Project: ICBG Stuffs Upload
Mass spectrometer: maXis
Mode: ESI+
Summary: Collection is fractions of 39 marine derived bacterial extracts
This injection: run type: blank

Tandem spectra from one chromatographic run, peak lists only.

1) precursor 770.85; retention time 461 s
strong (>30%): 54.93 95.77 158.97 226.95 229.12 362.93 416.86 472.34 578.30 767.75
medium (5-30%): 107.14 153.13 158.99 208.89 295.95 333.08 342.92 366.90 375.20 385.07 418.41 419.24 419.31 430.88 452.94 464.94 489.33 498.90 585.77 639.52 679.40 709.55 718.72 757.62 768.55 770.48

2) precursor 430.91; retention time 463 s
strong (>30%): 71.33 80.30 85.22 123.13 133.10 153.06 158.97 226.96 300.80 309.29 320.83 346.84 387.16 429.32 431.30
medium (5-30%): 390.80

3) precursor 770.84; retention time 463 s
strong (>30%): 226.95
medium (5-30%): 90.98 158.96 160.44 193.08 207.06 210.08 225.00 226.69 227.96 232.11 240.93 263.12 295.94 298.92 309.52 348.90 360.91 362.91 375.25 391.30 394.82 425.23 432.91 456.91 506.76 561.71 608.81 627.42 631.38 687.46 712.68 753.65 758.18 769.20 770.67

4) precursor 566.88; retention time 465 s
strong (>30%): 158.97 226.95
medium (5-30%): 89.81 125.13 128.97 158.82 225.10 227.97 238.83 252.86 294.86 296.89 301.89 324.96 330.81 353.15 390.84 394.23 472.15 493.27 500.50 512.35 561.05 563.35 564.39 565.32 565.37
weak (<5%): 138.00

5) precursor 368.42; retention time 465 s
strong (>30%): 135.08 193.19 255.24 368.42
medium (5-30%): 184.89 322.25

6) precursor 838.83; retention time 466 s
strong (>30%): 141.62 158.96 226.95 226.99 294.94 305.17 430.90 498.90 757.55
medium (5-30%): 69.43 104.92 108.21 198.40 228.95 241.09 242.34 294.96 309.90 362.92 371.17 486.63 502.79 503.78 571.80 578.83 624.88 705.33 723.55 779.67 780.78 815.51 833.64 836.69 837.26 838.58 838.78

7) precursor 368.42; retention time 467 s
strong (>30%): 368.43
medium (5-30%): 111.32 175.38 254.07 255.16 256.50 267.88 300.89 310.37 366.90 368.78

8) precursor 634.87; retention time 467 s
strong (>30%): 69.49 158.97 162.94 171.14 219.82 226.95 227.95 242.94 289.08 338.85 365.28 456.85 491.81 528.14 543.41
medium (5-30%): 159.96 186.07 215.09 228.67 260.93 297.18 312.15 322.12 362.91 402.84 458.79 472.10 520.33 563.38 572.49 586.37 587.52 631.34 631.42 631.46 634.65

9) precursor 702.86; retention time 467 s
strong (>30%): 226.95
medium (5-30%): 57.12 90.98 146.07 158.96 189.08 189.46 217.72 220.93 294.94 298.94 310.81 361.30 363.26 389.16 397.14 410.82 413.26 417.31 430.91 432.30 452.38 486.25 519.47 587.32 632.71 637.96 640.46 647.25 658.60 665.44 699.46 699.49 699.97 700.50 700.68

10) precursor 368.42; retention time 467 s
strong (>30%): 281.13 368.42 368.44
medium (5-30%): 201.00 210.13 210.53 223.13 244.88 253.34 256.91 337.19 339.09 355.94 368.19 368.50
weak (<5%): 90.57

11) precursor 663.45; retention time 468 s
strong (>30%): 226.95 663.47
medium (5-30%): 49.84 99.72 151.15 162.95 265.15 278.89 283.27 284.85 288.97 298.27 307.15 330.25 362.93 367.16 377.31 411.82 431.29 432.81 464.40 501.32 522.75 543.36 546.44 548.88 551.38 599.60 603.39 614.76 617.40 640.44 655.51 663.11 663.38 663.59

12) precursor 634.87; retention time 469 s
strong (>30%): 126.65 158.96 188.49 226.95 255.04 277.07 279.12
medium (5-30%): 67.57 90.97 227.00 227.79 227.88 227.98 253.11 287.16 309.17 325.17 326.06 333.29 361.24 362.93 371.19 385.23 388.25 410.17 433.33 461.30 470.83 473.43 496.40 509.40 529.39 571.43 632.54 635.11 635.15
